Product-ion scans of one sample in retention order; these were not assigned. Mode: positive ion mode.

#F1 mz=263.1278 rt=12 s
Ion m/z;Rel. Int.
245.2250;0.255
245.1885;0.227
245.1519;0.491
245.1158;0.810
245.0780;0.210
231.1368;0.255
231.1004;0.217
217.1586;0.271
217.1215;0.764
217.0845;0.219
203.1791;0.248
203.1425;0.397
203.1061;1.000
203.0691;0.378
189.1629;0.266
189.1267;0.276
189.0902;0.321
179.0332;0.184
175.1113;0.179
171.1164;0.177
161.1319;0.213
161.0954;0.186
157.1009;0.173
147.1158;0.212
135.1165;0.270
133.1007;0.222
121.1009;0.236
95.0851;0.198

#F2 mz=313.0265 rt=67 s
Ion m/z;Rel. Int.
313.0251;1.000
251.0791;0.497
233.0686;0.572
231.0528;0.033
207.0530;0.083
163.0268;0.025

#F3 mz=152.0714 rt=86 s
Ion m/z;Rel. Int.
152.0704;1.000
134.0594;0.087
110.0594;0.395

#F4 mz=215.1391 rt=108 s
Ion m/z;Rel. Int.
215.1400;0.531
198.1119;1.000
169.1330;0.090
151.0721;0.043
139.0722;0.159
130.0495;0.045
116.0701;0.048
86.0959;0.610

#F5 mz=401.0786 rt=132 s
Ion m/z;Rel. Int.
401.0775;1.000
322.1243;0.108
321.1210;0.914
277.0950;0.065

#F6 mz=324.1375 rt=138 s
Ion m/z;Rel. Int.
324.1407;1.000
308.1137;0.143
307.1093;0.906
306.1292;0.070
289.0989;0.074
280.1181;0.061
279.1145;0.334
278.1306;0.084
262.0875;0.116
261.1050;0.207
250.0883;0.055
248.1850;0.076
195.0872;0.078
191.0842;0.210
190.1433;0.059
189.0686;0.358
176.0896;0.057
175.0859;0.537
174.0577;0.509
160.0420;0.324
151.0860;0.263
148.0752;0.070
147.0911;0.170
134.0595;0.097
130.0679;0.077
128.0521;0.088
116.0700;0.080
106.0645;0.460

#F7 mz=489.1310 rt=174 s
Ion m/z;Rel. Int.
489.1290;1.000
410.1760;0.046
409.1728;0.368
365.1468;0.026
346.1310;0.019
321.1205;0.012
277.0951;0.017

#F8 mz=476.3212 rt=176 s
Ion m/z;Rel. Int.
437.0053;0.557
423.9107;0.860
349.1506;1.000
334.9085;0.586
333.1600;0.697
304.3453;0.626
283.7298;0.605
281.0042;0.559
277.2419;0.571
250.0379;0.507
245.1055;0.524
189.0621;0.557
151.0601;0.557
150.1264;0.959
144.1507;0.477
119.9762;0.582
96.9054;0.510
68.0810;0.503
54.9926;0.543

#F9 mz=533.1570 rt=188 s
Ion m/z;Rel. Int.
533.1546;1.000
454.2018;0.061
453.1986;0.306
409.1725;0.019
365.1467;0.010
303.1101;0.010
277.0946;0.018
233.0689;0.010

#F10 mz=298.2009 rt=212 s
Ion m/z;Rel. Int.
298.2018;1.000
280.1900;0.011
266.1755;0.008
266.1012;0.009
248.1637;0.021
224.1273;0.043
221.1163;0.034
206.1164;0.009
189.0903;0.018
183.1122;0.018
177.0900;0.008
175.0746;0.018
163.0747;0.008
151.0746;0.022
117.1096;0.010
116.1063;0.252
116.0781;0.018
115.0747;0.106
98.0958;0.050
89.0591;0.015
74.0595;0.063
72.0803;0.035

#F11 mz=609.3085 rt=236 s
Ion m/z;Rel. Int.
609.3054;1.000

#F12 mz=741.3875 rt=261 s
Ion m/z;Rel. Int.
741.3835;1.000

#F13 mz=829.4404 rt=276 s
Ion m/z;Rel. Int.
829.6309;0.036
829.4352;1.000

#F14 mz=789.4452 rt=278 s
Ion m/z;Rel. Int.
789.6230;0.030
789.5651;0.033
789.4415;1.000

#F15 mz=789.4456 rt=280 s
Ion m/z;Rel. Int.
789.6213;0.031
789.4407;1.000

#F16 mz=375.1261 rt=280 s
Ion m/z;Rel. Int.
375.1594;0.463
375.1226;1.000

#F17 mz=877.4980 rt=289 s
Ion m/z;Rel. Int.
877.4932;1.000

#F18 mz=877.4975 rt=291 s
Ion m/z;Rel. Int.
877.7056;0.027
877.4927;1.000

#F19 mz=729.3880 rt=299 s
Ion m/z;Rel. Int.
729.5444;0.031
729.4973;0.029
729.3840;1.000

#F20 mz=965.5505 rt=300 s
Ion m/z;Rel. Int.
965.7902;0.032
965.5443;1.000

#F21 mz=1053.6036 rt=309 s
Ion m/z;Rel. Int.
1053.5974;1.000
223.9169;0.006

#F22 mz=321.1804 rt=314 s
Ion m/z;Rel. Int.
321.1811;0.661
303.1694;0.352
293.1843;0.132
289.1530;0.047
289.1163;0.032
285.1586;0.085
275.1744;0.519
261.1596;0.162
233.1642;0.073
196.1317;0.060
196.0961;0.380
182.1892;0.043
178.0855;0.627
168.1012;1.000
150.0906;0.494
136.0747;0.032
126.0907;0.315
108.0802;0.146
83.0853;0.036

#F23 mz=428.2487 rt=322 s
Ion m/z;Rel. Int.
382.2273;0.039
161.0798;0.123
156.0758;0.066
117.0538;1.000
115.0744;0.035
101.0590;0.415
59.0492;0.040

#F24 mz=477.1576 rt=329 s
Ion m/z;Rel. Int.
477.2240;1.000
477.1516;0.792

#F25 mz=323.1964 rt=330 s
Ion m/z;Rel. Int.
323.1983;1.000
308.0688;0.025
305.1894;0.015
295.0965;0.025
291.1717;0.042
287.9991;0.029
206.1170;0.032
151.0388;0.017
126.0909;0.024
115.0750;0.028

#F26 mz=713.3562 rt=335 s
Ion m/z;Rel. Int.
713.5781;0.033
713.4191;0.203
713.3347;1.000

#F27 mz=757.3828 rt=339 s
Ion m/z;Rel. Int.
757.3781;1.000

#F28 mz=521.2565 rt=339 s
Ion m/z;Rel. Int.
521.2537;1.000
521.1803;0.800
520.1693;0.064

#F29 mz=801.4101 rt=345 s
Ion m/z;Rel. Int.
801.3906;1.000

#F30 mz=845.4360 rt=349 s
Ion m/z;Rel. Int.
845.4268;1.000

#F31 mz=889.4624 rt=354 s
Ion m/z;Rel. Int.
332.8464;1.000
221.8316;0.985

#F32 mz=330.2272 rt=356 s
Ion m/z;Rel. Int.
330.2294;1.000
312.2143;0.013
298.2057;0.022
280.1891;0.010
271.1532;0.085
266.1743;0.113
253.1412;0.013
238.1791;0.019
187.1315;0.014
182.0619;0.012
169.1212;0.012
145.0486;0.017
144.1007;0.015
140.0698;0.055
130.0856;0.012
127.1112;0.203
115.0748;0.124
113.0950;0.009
112.0746;0.016
109.1006;0.208
99.0436;0.010
95.0847;0.009
85.0278;0.030
67.0538;0.010
60.0805;0.012

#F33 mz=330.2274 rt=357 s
Ion m/z;Rel. Int.
330.2290;1.000
312.2195;0.015
298.2120;0.025
271.1531;0.066
266.1741;0.104
253.1440;0.008
238.1794;0.011
187.1329;0.008
182.0637;0.008
169.1227;0.008
145.0488;0.018
144.1010;0.018
140.0701;0.043
130.0862;0.011
127.1112;0.199
115.0747;0.111
113.0960;0.008
112.0754;0.015
109.1006;0.191
101.0598;0.006
99.0439;0.010
85.0279;0.025
67.0541;0.006
60.0810;0.014

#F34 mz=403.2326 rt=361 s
Ion m/z;Rel. Int.
403.2341;1.000
331.2081;0.037
328.9092;0.011
278.1397;0.016

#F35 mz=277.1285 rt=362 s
Ion m/z;Rel. Int.
253.0061;1.000

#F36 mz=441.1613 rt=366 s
Ion m/z;Rel. Int.
432.0753;0.078
432.0008;0.385
362.2599;0.078
327.7027;0.079
316.1651;1.000
312.1949;0.217
300.2493;0.072
257.1262;0.084
242.1295;0.194
232.7851;0.068
227.1959;0.072
194.1186;0.129
171.0768;0.128
165.0546;0.084
84.9641;0.065
80.9054;0.082
70.0000;0.067
58.0530;0.066
56.0749;0.065

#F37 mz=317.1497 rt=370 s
Ion m/z;Rel. Int.
317.2245;0.124
317.1859;0.228
317.0931;1.000
317.0352;0.602
316.0941;0.247
316.0304;0.639

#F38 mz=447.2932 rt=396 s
Ion m/z;Rel. Int.
447.2913;1.000
446.2805;0.124

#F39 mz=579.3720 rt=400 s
Ion m/z;Rel. Int.
579.3708;1.000
455.2737;0.007

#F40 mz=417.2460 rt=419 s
Ion m/z;Rel. Int.
417.2517;1.000
417.2080;0.598

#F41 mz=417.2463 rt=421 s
Ion m/z;Rel. Int.
417.2482;1.000
417.2099;0.178

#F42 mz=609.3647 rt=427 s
Ion m/z;Rel. Int.
609.3621;0.241
484.2780;1.000
359.1950;0.274

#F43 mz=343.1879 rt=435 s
Ion m/z;Rel. Int.
343.2454;0.139
343.2079;1.000
343.1711;0.903
343.1134;0.176
343.0450;0.105
342.1001;0.013
342.0470;0.020

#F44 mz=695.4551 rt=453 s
Ion m/z;Rel. Int.
695.6014;0.027
695.4518;1.000

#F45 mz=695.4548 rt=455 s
Ion m/z;Rel. Int.
695.4525;1.000

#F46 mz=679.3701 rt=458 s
Ion m/z;Rel. Int.
679.3687;0.051
554.2828;0.084
497.2858;0.102
372.2025;1.000
371.1948;0.363

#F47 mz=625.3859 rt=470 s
Ion m/z;Rel. Int.
625.3835;0.307
500.3000;1.000
499.2972;0.436
498.2947;0.084
375.2169;0.175
374.2139;0.185
373.2106;0.087

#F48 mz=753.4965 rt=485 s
Ion m/z;Rel. Int.
753.4938;1.000

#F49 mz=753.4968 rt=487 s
Ion m/z;Rel. Int.
753.4937;1.000

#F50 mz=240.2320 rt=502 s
Ion m/z;Rel. Int.
240.2314;1.000
183.1737;0.011

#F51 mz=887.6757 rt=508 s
Ion m/z;Rel. Int.
288.2521;1.000
227.1995;0.215
200.2365;0.052
106.0854;0.047
88.0751;0.149

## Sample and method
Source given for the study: environmental samples
Acquired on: LTQ Orbitrap Elite
Sample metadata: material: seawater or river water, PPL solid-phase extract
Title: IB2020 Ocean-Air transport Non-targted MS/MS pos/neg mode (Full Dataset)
